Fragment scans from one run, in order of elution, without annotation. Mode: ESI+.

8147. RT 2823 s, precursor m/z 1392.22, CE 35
647.3086 : 97
701.1002 : 212
1276.8152 : 127
1292.6527 : 60
1340.2009 : 1000
1361.7421 : 274
1374.4790 : 49

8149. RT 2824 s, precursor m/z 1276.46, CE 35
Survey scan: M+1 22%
578.7714 : 485
633.9451 : 599
743.2447 : 474
797.3867 : 842
801.5992 : 632
825.4810 : 595
843.9585 : 697
876.3711 : 550
936.4326 : 1000
949.8420 : 615
958.3289 : 816
982.3766 : 753
985.6292 : 868
1131.0481 : 913
1153.2773 : 944
1229.8948 : 605
1239.1355 : 605
1247.7314 : 500

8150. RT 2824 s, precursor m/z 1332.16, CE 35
584.3846 : 199
724.6290 : 224
735.0334 : 366
1089.2404 : 326
1268.1017 : 343
1305.9751 : 490
1317.2257 : 567
1321.5720 : 1000

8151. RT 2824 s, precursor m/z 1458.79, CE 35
830.4509 : 191
946.0344 : 74
1227.9626 : 248
1229.4113 : 228
1345.7975 : 179
1367.4111 : 101
1374.3956 : 885
1420.8693 : 1000
1441.1317 : 100

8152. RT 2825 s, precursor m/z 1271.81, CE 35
590.3583 : 165
668.9965 : 275
736.7339 : 457
835.9237 : 586
867.0890 : 410
984.5591 : 301
993.3740 : 323
1049.8225 : 650
1074.4331 : 642
1171.6538 : 165
1189.3671 : 629
1216.9325 : 1000
1254.6143 : 128
1259.1785 : 847

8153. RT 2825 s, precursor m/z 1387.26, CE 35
882.4723 : 124
898.8311 : 234
1042.6528 : 349
1157.4934 : 210
1295.8274 : 279
1302.7017 : 144
1325.4534 : 85
1370.8860 : 105
1372.8259 : 1000

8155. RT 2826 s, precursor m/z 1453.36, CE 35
515.4623 : 123
674.2046 : 93
774.3027 : 222
959.3759 : 162
979.3795 : 446
991.5162 : 192
1021.8455 : 1000
1171.6790 : 133
1237.9200 : 398
1297.1219 : 634
1369.6910 : 230
1389.0042 : 212
1391.1882 : 299

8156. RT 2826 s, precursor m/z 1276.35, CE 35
561.3379 : 388
760.5322 : 158
877.4930 : 94
921.5597 : 191
1022.7643 : 146
1051.3748 : 112
1069.4775 : 113
1116.8181 : 325
1137.4058 : 319
1166.8993 : 205
1179.8391 : 125
1200.5479 : 196
1203.2285 : 690
1219.5697 : 244
1224.7253 : 157
1247.7972 : 158
1248.5264 : 93
1258.8290 : 1000

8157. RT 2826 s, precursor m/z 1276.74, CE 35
360.2990 : 92
664.4194 : 654
666.9685 : 74
1014.6943 : 610
1113.4487 : 200
1131.6348 : 131
1141.5669 : 341
1162.4321 : 376
1190.1248 : 220
1213.5555 : 241
1225.9460 : 347
1246.5181 : 142
1250.7921 : 1000
1258.1621 : 460

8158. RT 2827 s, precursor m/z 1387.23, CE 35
418.4258 : 668
555.2612 : 224
656.3768 : 742
869.4819 : 324
982.7174 : 1000
1253.0833 : 515
1342.9673 : 335
1368.8462 : 517
1370.0094 : 195

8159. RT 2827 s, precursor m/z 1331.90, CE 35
498.2384 : 441
842.5244 : 103
874.5808 : 91
1090.4929 : 127
1200.6880 : 42
1224.6343 : 54
1247.1536 : 60
1277.1727 : 507
1287.4528 : 1000
1303.7827 : 139

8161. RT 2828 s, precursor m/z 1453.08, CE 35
621.4695 : 283
810.4620 : 367
822.2351 : 219
851.6124 : 233
957.4965 : 265
1245.4004 : 309
1278.1611 : 366
1339.0117 : 264
1401.7970 : 167
1409.6940 : 1000
1417.3145 : 663
1434.4828 : 206
1435.6971 : 158

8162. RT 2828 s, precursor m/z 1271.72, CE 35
526.1191 : 404
564.7438 : 360
594.7217 : 289
606.9561 : 336
671.1111 : 196
711.1407 : 262
866.3832 : 257
973.3627 : 450
983.6019 : 813
1035.3875 : 483
1046.6006 : 837
1061.5537 : 265
1143.7849 : 382
1187.0118 : 1000
1209.6638 : 287
1212.5139 : 351
1243.0188 : 420
1254.6962 : 543

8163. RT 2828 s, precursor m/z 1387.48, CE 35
493.4998 : 439
728.5347 : 1000
817.4767 : 214

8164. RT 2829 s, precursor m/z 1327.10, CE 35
476.3571 : 1000
720.5455 : 290
831.5032 : 726
1152.6775 : 737
1252.8160 : 734
1298.2275 : 514
1299.0490 : 466
1310.2820 : 277

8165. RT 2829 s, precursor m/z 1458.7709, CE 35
574.9249 : 211
752.3724 : 396
1107.4288 : 365
1234.7681 : 596
1270.8734 : 1000
1413.6846 : 614
1440.9442 : 938

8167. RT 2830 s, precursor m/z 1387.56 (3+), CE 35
1768.9369 : 96
1816.4318 : 52
1851.7748 : 213
1901.0901 : 121
1936.4587 : 58
1951.4711 : 67
1957.4586 : 227
1964.2146 : 54
1968.7552 : 179
1974.4866 : 106
1975.5997 : 44
1976.9274 : 305
1980.7302 : 58
1981.4088 : 1000
1989.0900 : 86
1992.6873 : 106
1997.6428 : 145
1998.9955 : 81

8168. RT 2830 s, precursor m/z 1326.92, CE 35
654.3429 : 509
683.3209 : 202
688.8745 : 389
990.2756 : 284
993.6394 : 226
1172.0822 : 216
1281.5681 : 1000
1297.2666 : 346
1299.1199 : 655

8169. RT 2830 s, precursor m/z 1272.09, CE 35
353.9283 : 255
471.0700 : 232
486.7245 : 657
553.0241 : 271
639.9501 : 414
794.4357 : 984
801.5156 : 156
809.5408 : 164
824.3870 : 334
862.9012 : 1000
987.8893 : 267
989.2527 : 930
1040.8141 : 322
1135.2825 : 191

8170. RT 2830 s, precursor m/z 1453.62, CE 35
498.5999 : 879
550.4146 : 302
799.7269 : 1000
960.0204 : 658
1176.4216 : 281
1321.0383 : 262
1380.7668 : 552
1409.8196 : 357
1435.8351 : 462

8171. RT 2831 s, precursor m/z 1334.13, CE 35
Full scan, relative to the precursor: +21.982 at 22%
800.5517 : 267
937.5625 : 199
983.6475 : 506
996.2963 : 432
1093.6383 : 691
1108.7209 : 213
1118.5541 : 608
1120.5540 : 405
1218.8518 : 1000
1260.9661 : 267

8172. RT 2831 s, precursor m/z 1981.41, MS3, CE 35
1835.5913 : 29
1851.5142 : 27
1872.0200 : 113
1906.6628 : 161
1913.2493 : 26
1918.0261 : 240
1957.1299 : 26
1958.8342 : 24
1975.2698 : 1000
1977.2615 : 106

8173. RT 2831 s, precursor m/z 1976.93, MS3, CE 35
1707.3582 : 61
1798.2249 : 23
1853.7888 : 33
1868.1448 : 24
1893.8916 : 60
1896.0701 : 84
1929.4192 : 110
1933.2063 : 70
1934.5950 : 32
1944.0398 : 47
1948.8625 : 237
1957.0227 : 21
1959.1531 : 1000
1963.8948 : 25
1969.1160 : 42

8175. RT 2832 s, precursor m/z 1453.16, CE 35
659.3360 : 110
813.5002 : 260
1094.8186 : 558
1434.8301 : 474
1435.5288 : 223
1436.2582 : 1000

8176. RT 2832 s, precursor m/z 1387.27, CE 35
844.4967 : 160
946.4401 : 729
1240.6604 : 634
1265.3878 : 1000
1350.2097 : 370
1368.6963 : 409

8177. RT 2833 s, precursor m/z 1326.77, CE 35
447.3505 : 78
641.4164 : 299
813.3864 : 92
863.7412 : 45
957.8334 : 126
1010.3768 : 135
1308.8505 : 1000
1310.1399 : 125

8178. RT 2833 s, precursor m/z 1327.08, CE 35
382.7055 : 989
639.8204 : 199
765.1303 : 634
1099.5133 : 1000
1213.5967 : 751
1219.3208 : 638

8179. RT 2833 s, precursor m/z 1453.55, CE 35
578.4104 : 374
696.3712 : 739
783.3303 : 129
934.7700 : 265
935.7256 : 305
942.8719 : 182
966.4387 : 197
1089.4431 : 129
1110.7495 : 293
1169.8978 : 266
1182.5361 : 735
1207.7610 : 1000
1289.8010 : 625
1435.5072 : 447
1436.8646 : 426
1438.2267 : 561

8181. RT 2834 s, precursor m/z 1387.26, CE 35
551.4807 : 201
1038.7698 : 183
1129.3892 : 172
1136.9187 : 212
1231.6107 : 1000
1273.3656 : 114
1351.4417 : 714
1357.4827 : 214
1369.5242 : 310

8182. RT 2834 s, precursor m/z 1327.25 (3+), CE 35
1310.0557 : 37
1737.9779 : 37
1768.0709 : 39
1854.4117 : 164
1902.8176 : 280
1913.7103 : 88
1930.2063 : 49
1939.9706 : 337
1958.5823 : 60
1959.5808 : 249
1961.3436 : 240
1965.2081 : 46
1977.8151 : 37
1978.5652 : 138
1980.1075 : 320
1981.3212 : 44
1989.0153 : 46
1993.5530 : 1000

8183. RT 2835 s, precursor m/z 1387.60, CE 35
1255.0171 : 353
1304.8168 : 871
1343.8304 : 809
1369.8152 : 1000

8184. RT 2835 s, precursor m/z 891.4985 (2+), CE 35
421.1866 : 132
681.6800 : 186
730.3698 : 330
787.5506 : 103
799.6249 : 150
826.1727 : 1000
983.5020 : 124
995.7014 : 284
1052.6960 : 830
1053.6687 : 202
1139.6699 : 170
1165.7764 : 354
1166.8755 : 120
1361.9495 : 465
1362.9764 : 126
1440.6987 : 338
1441.5631 : 181
1490.8459 : 132

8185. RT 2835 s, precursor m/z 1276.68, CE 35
400.8222 : 141
725.3034 : 420
1015.6277 : 204
1033.3608 : 96
1140.3752 : 350
1259.6638 : 1000

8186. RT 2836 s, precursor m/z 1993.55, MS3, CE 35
1746.4426 : 63
1856.2183 : 28
1868.4268 : 101
1877.7915 : 75
1891.3069 : 40
1900.4602 : 29
1935.3352 : 31
1945.3459 : 470
1946.6226 : 112
1947.3972 : 456
1964.1072 : 196
1967.1101 : 287
1971.0969 : 157
1972.9202 : 1000
1977.0640 : 433
1982.9084 : 147
1989.4658 : 895
1990.8259 : 435

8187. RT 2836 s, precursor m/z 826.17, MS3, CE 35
523.3615 : 380
615.8982 : 281
631.4172 : 457
642.7567 : 524
657.8311 : 495
674.5101 : 290
675.4998 : 748
719.6839 : 1000
726.5013 : 591
728.2814 : 664
730.5065 : 468
741.1050 : 419
761.6598 : 331
775.1388 : 293
803.3868 : 321
804.2669 : 299
811.9388 : 798
817.1720 : 798

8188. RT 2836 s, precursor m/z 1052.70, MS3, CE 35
371.5333 : 83
410.5217 : 135
512.5468 : 115
582.3807 : 80
694.4684 : 410
781.9022 : 94
782.5948 : 242
799.6907 : 158
877.8165 : 84
893.9084 : 185
905.0233 : 109
939.6469 : 1000
940.4048 : 95
947.2761 : 91
977.5551 : 94
1018.5255 : 125
1034.7676 : 371
1035.7151 : 771

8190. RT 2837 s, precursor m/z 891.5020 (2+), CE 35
393.3195 : 151
421.0164 : 308
615.8966 : 174
730.1604 : 441
754.4948 : 127
799.4388 : 476
825.9074 : 248
828.7436 : 443
833.1868 : 122
855.0159 : 145
955.7820 : 129
983.6057 : 139
995.5605 : 191
1052.9221 : 375
1074.8175 : 145
1361.9089 : 125
1440.7980 : 246
1752.1449 : 1000

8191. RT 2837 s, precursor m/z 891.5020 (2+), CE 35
681.4485 : 169
730.4512 : 324
745.9212 : 127
787.4001 : 127
799.5681 : 253
826.2349 : 1000
983.5115 : 120
995.5930 : 321
996.6606 : 149
1052.6296 : 722
1053.6707 : 302
1139.6090 : 195
1165.8289 : 247
1166.9087 : 108
1361.8464 : 447
1362.8879 : 277
1440.8038 : 437
1441.8380 : 239

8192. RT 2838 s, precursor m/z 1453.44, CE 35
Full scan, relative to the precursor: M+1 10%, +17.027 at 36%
599.5580 : 180
679.7013 : 180
1065.2712 : 266
1178.7668 : 232
1186.1637 : 729
1306.7325 : 1000
1319.7837 : 401
1337.8606 : 266
1409.8474 : 146
1418.7938 : 555
1427.1862 : 334
1435.8369 : 944

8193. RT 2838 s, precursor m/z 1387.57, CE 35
574.4123 : 857
613.1589 : 112
811.8083 : 478
902.4554 : 309
1023.0537 : 218
1155.5361 : 623
1175.6394 : 375
1249.9321 : 1000
1287.4812 : 348
1297.0768 : 898
1300.7271 : 955
1370.8430 : 464

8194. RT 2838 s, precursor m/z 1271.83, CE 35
423.5233 : 1000
524.3352 : 306
1214.5842 : 165

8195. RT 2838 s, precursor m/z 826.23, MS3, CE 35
410.4404 : 123
631.9050 : 238
643.1174 : 113
653.8447 : 134
719.9988 : 129
720.9670 : 164
728.1784 : 440
735.9631 : 121
752.6470 : 160
754.9855 : 111
768.1883 : 118
776.7186 : 136
782.4851 : 302
794.1308 : 106
796.6895 : 146
799.5220 : 150
803.9556 : 360
812.1042 : 1000

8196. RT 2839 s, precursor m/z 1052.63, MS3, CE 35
360.4134 : 135
372.2253 : 98
399.3356 : 85
410.4645 : 176
652.3254 : 99
694.7341 : 94
782.5627 : 240
799.5048 : 75
876.8361 : 83
893.7968 : 99
898.6659 : 199
900.6561 : 113
904.6831 : 254
921.8403 : 93
939.6420 : 1000
973.9131 : 69
1034.7212 : 427
1035.5890 : 478

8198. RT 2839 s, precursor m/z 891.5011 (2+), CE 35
681.4984 : 147
730.4072 : 265
746.1736 : 143
787.4310 : 156
799.6624 : 236
812.1141 : 141
826.1943 : 1000
983.5353 : 153
995.6584 : 302
996.6965 : 141
1052.6747 : 762
1053.7639 : 303
1139.6962 : 221
1165.7853 : 286
1361.8226 : 494
1362.9240 : 289
1440.7643 : 465
1441.8188 : 282

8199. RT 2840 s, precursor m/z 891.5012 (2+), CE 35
404.3257 : 197
610.1154 : 255
730.4418 : 561
769.2687 : 346
787.3899 : 427
799.4919 : 234
826.0802 : 943
983.5449 : 240
995.7778 : 949
1052.6580 : 1000
1131.8073 : 281
1139.6504 : 264
1165.6420 : 555
1361.8824 : 927
1405.7985 : 262
1440.5490 : 266
1441.1497 : 228
1490.7662 : 378

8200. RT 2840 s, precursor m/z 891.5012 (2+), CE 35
681.3851 : 212
681.9986 : 176
730.4008 : 326
731.3756 : 165
799.5648 : 198
812.6438 : 155
826.2953 : 1000
995.6521 : 202
996.6603 : 176
1052.6743 : 581
1053.7380 : 399
1139.6130 : 155
1165.6963 : 203
1166.7261 : 156
1361.8414 : 297
1362.8406 : 362
1440.7573 : 296
1441.7819 : 426

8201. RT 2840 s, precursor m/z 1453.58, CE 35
598.6677 : 579
769.2909 : 611
1149.5579 : 296
1337.7924 : 1000
1393.6282 : 323
1435.8552 : 334
1436.9647 : 421

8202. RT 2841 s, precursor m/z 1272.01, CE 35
471.5559 : 632
564.6194 : 456
578.8076 : 382
632.5239 : 290
643.8380 : 665
679.4684 : 431
722.1721 : 602
725.3632 : 312
771.7916 : 483
788.7095 : 527
813.7549 : 441
828.2967 : 462
832.3220 : 1000
833.5913 : 729
995.6633 : 304
1194.2576 : 633
1243.4204 : 380
1253.4929 : 711

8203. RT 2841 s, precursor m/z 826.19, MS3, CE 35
376.7841 : 347
421.1024 : 198
467.4082 : 242
564.5782 : 227
643.6084 : 199
675.6101 : 1000
697.4117 : 310
713.9247 : 235
719.7310 : 438
720.4667 : 247
721.7780 : 181
728.3049 : 704
744.7581 : 525
776.6975 : 212
796.5511 : 792
803.7565 : 302
808.3441 : 252
812.1287 : 369

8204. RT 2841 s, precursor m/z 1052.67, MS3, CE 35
313.4706 : 77
410.2987 : 170
436.3912 : 70
594.9878 : 125
625.3966 : 132
642.9271 : 71
694.6179 : 97
711.4682 : 66
779.7599 : 63
799.3871 : 87
807.4475 : 144
876.5387 : 187
904.5341 : 131
921.6927 : 128
939.7130 : 1000
1018.3301 : 162
1034.5492 : 385
1035.7782 : 517

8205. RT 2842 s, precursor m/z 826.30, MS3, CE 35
490.2444 : 211
571.0439 : 444
602.4571 : 409
625.8422 : 200
631.5941 : 217
676.1100 : 283
698.0048 : 510
711.7117 : 238
719.6614 : 645
720.7722 : 684
731.2115 : 189
761.9025 : 1000
767.4062 : 193
768.6519 : 170
804.1202 : 205
808.7722 : 265
811.6669 : 272
812.5305 : 236

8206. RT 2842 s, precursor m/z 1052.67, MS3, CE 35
424.3227 : 146
636.8415 : 221
638.5165 : 146
649.3768 : 99
666.3951 : 472
676.4165 : 112
683.5742 : 141
781.5215 : 169
805.4568 : 157
826.6615 : 157
849.5248 : 177
862.7960 : 239
939.7457 : 1000
1000.9071 : 112
1017.3877 : 115
1018.9326 : 103
1034.7275 : 296
1035.8691 : 724

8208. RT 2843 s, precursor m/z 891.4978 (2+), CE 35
421.1321 : 212
681.5123 : 315
730.4125 : 381
746.0526 : 227
787.3351 : 239
799.6268 : 333
825.9845 : 977
826.6718 : 357
874.3813 : 223
983.6232 : 185
995.6987 : 447
1052.6486 : 1000
1053.7629 : 281
1139.7322 : 228
1165.7620 : 385
1361.9171 : 614
1440.7131 : 646
1441.9696 : 212

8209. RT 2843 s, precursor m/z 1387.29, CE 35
536.4963 : 445
803.8731 : 413
1033.8442 : 386
1302.4763 : 159
1369.4025 : 1000

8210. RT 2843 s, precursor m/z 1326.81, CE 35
638.0925 : 169
703.7653 : 168
952.2657 : 1000
970.5311 : 255
974.5142 : 313
998.3049 : 746
1109.7391 : 867
1249.4855 : 290
1298.9124 : 305

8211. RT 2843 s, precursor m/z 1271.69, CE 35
732.4335 : 261
828.8679 : 1000
854.4237 : 128
885.5295 : 624
1074.4442 : 373
1166.3059 : 604
1228.2264 : 196
1254.5339 : 414

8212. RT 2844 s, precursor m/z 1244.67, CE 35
990.5823 : 134
1066.8425 : 88
1074.4182 : 422
1082.4730 : 153
1098.5867 : 587
1158.7336 : 887
1160.2834 : 88
1161.0011 : 277
1191.6576 : 234
1192.8149 : 1000
1216.6614 : 47
1220.1879 : 567
1220.9031 : 322
1228.7816 : 62
1233.1051 : 646

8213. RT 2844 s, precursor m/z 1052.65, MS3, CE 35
358.3038 : 79
414.4105 : 163
512.5559 : 433
555.4676 : 327
623.3812 : 179
666.4398 : 835
683.4968 : 127
694.4495 : 118
711.5857 : 304
782.4634 : 105
799.7421 : 570
818.2515 : 187
893.5344 : 79
921.4364 : 593
922.3937 : 127
939.7522 : 1000
992.5519 : 241
1034.2307 : 186

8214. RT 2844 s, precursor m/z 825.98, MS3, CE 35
360.0981 : 303
513.3469 : 217
578.0770 : 428
617.0020 : 326
618.5612 : 285
668.7673 : 453
675.2881 : 302
697.5532 : 262
714.0250 : 1000
730.5134 : 284
749.2127 : 336
752.6443 : 414
761.5639 : 718
799.4999 : 364
809.0309 : 250
809.7658 : 297
811.8080 : 385
812.7646 : 237

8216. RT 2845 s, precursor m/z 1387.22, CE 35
682.5303 : 358
877.6516 : 195
1133.1766 : 471
1272.1063 : 1000
1339.8320 : 268

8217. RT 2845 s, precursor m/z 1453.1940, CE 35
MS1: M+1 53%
840.7850 : 168
899.7087 : 538
956.1716 : 384
1020.6904 : 834
1417.8270 : 247
1435.6824 : 1000

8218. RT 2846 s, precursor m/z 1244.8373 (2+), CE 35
1212.0073 : 52
1231.1237 : 69
1443.3760 : 64
1539.5983 : 107
1576.6656 : 108
1582.7592 : 613
1871.1866 : 203
1892.7748 : 165
1944.2506 : 59
1953.1361 : 49
1961.5524 : 68
1970.7465 : 52
1976.0299 : 80
1987.1893 : 108
1992.8776 : 64
1994.6674 : 1000
1996.6370 : 109
1997.8289 : 245

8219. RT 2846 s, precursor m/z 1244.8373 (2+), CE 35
1187.3759 : 53
1193.1223 : 45
1202.8604 : 67
1211.8317 : 71
1227.0742 : 108
1228.8728 : 67
1231.4258 : 168
1443.8092 : 55
1512.3505 : 55
1533.7146 : 58
1539.9304 : 151
1570.5347 : 64
1571.2837 : 109
1577.0157 : 212
1582.4296 : 77
1583.1619 : 1000
1929.7743 : 130
1990.4066 : 56

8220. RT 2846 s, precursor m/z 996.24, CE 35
347.0723 : 187
585.9529 : 220
726.2887 : 183
800.5048 : 689
804.2938 : 415
887.5070 : 171
907.9250 : 320
939.3126 : 213
946.3882 : 387
955.0264 : 1000
960.6014 : 247
969.4767 : 611
974.4248 : 364
978.6705 : 498
979.3854 : 240
982.0024 : 870
982.6807 : 214
983.2949 : 176

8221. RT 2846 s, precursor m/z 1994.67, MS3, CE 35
1696.5039 : 89
1790.5754 : 66
1868.9851 : 114
1880.7114 : 58
1910.7161 : 604
1911.6272 : 53
1919.4880 : 166
1941.3894 : 45
1944.4724 : 286
1954.3088 : 412
1956.6929 : 453
1958.1104 : 46
1959.6521 : 53
1969.4124 : 1000
1977.4827 : 226
1981.1174 : 968
1987.3992 : 180
1990.8474 : 471

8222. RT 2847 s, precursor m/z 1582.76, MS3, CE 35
830.6882 : 398
1326.3512 : 607
1343.7867 : 984
1359.1340 : 604
1458.7759 : 700
1474.1007 : 362
1477.4094 : 589
1482.4661 : 697
1489.0748 : 362
1492.7577 : 334
1496.4268 : 407
1507.0015 : 430
1515.8890 : 365
1519.3564 : 606
1537.5587 : 555
1539.7382 : 627
1543.7924 : 1000
1555.7162 : 578

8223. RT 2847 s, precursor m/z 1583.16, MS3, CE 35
1388.1669 : 271
1412.4946 : 341
1418.5405 : 269
1439.7424 : 763
1457.0906 : 344
1468.3888 : 250
1499.0522 : 285
1499.8469 : 243
1515.5912 : 307
1531.6705 : 247
1533.1656 : 281
1539.4373 : 944
1540.1332 : 1000
1551.5854 : 480
1558.3491 : 553
1561.7791 : 227
1564.6281 : 757
1567.8925 : 468

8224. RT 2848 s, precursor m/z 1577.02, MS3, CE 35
939.5968 : 170
1240.3359 : 227
1253.9926 : 136
1272.2617 : 254
1356.2009 : 509
1385.2882 : 127
1442.8347 : 279
1487.4540 : 628
1491.8942 : 122
1495.5411 : 597
1505.3027 : 240
1514.2922 : 134
1517.5450 : 311
1524.4519 : 639
1533.0404 : 603
1534.2230 : 140
1553.1962 : 1000
1553.8398 : 271

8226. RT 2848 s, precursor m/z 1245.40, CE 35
1173.5923 : 177
1178.3632 : 233
1182.9229 : 300
1186.9335 : 253
1187.9165 : 401
1191.3176 : 391
1192.9775 : 294
1197.5710 : 191
1202.9214 : 394
1207.2367 : 188
1207.8896 : 190
1211.1783 : 216
1212.0894 : 698
1216.6711 : 260
1225.1091 : 440
1227.2922 : 626
1229.3076 : 214
1231.4193 : 1000

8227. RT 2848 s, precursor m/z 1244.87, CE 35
1166.1873 : 309
1180.6104 : 257
1185.8779 : 293
1186.8533 : 920
1191.4254 : 538
1193.2908 : 242
1202.1713 : 451
1205.0162 : 322
1207.0488 : 706
1210.8650 : 384
1211.7113 : 500
1215.7383 : 252
1224.6775 : 455
1226.4596 : 348
1227.0598 : 590
1228.9049 : 333
1231.0297 : 1000
1231.7273 : 443

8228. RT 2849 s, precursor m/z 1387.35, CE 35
763.4302 : 216
787.1860 : 405
1021.7477 : 280
1184.4677 : 610
1274.7356 : 215
1287.0432 : 579
1303.7161 : 706
1339.7802 : 373
1340.8870 : 295
1368.6250 : 348
1369.9391 : 1000

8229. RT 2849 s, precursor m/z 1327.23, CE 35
387.3471 : 152
555.3640 : 104
863.6167 : 237
883.5319 : 468
926.8116 : 189
938.5332 : 768
1079.5353 : 211
1120.8936 : 261
1209.5057 : 630
1225.9318 : 802
1244.4639 : 357
1283.7578 : 201
1308.7286 : 250
1309.4890 : 1000
1318.9226 : 789

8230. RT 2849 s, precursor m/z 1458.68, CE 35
488.0912 : 522
845.5580 : 273
1025.8088 : 271
1231.4507 : 762
1232.1853 : 343
1428.6791 : 1000
1429.8611 : 367
1431.5392 : 90
1440.8754 : 186

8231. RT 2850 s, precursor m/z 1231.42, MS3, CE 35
782.7222 : 60
801.5178 : 224
953.2280 : 529
1002.3230 : 246
1042.6692 : 131
1043.8611 : 243
1142.1946 : 765
1178.2667 : 827
1187.4504 : 447
1196.8025 : 109
1206.8337 : 461
1214.4321 : 436
1216.4023 : 1000

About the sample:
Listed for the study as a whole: food metagenome, blank sample
MS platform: LTQ-FT (Thermo Fisher Scientific)
Run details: food: Bread; organism: food metagenome
Project: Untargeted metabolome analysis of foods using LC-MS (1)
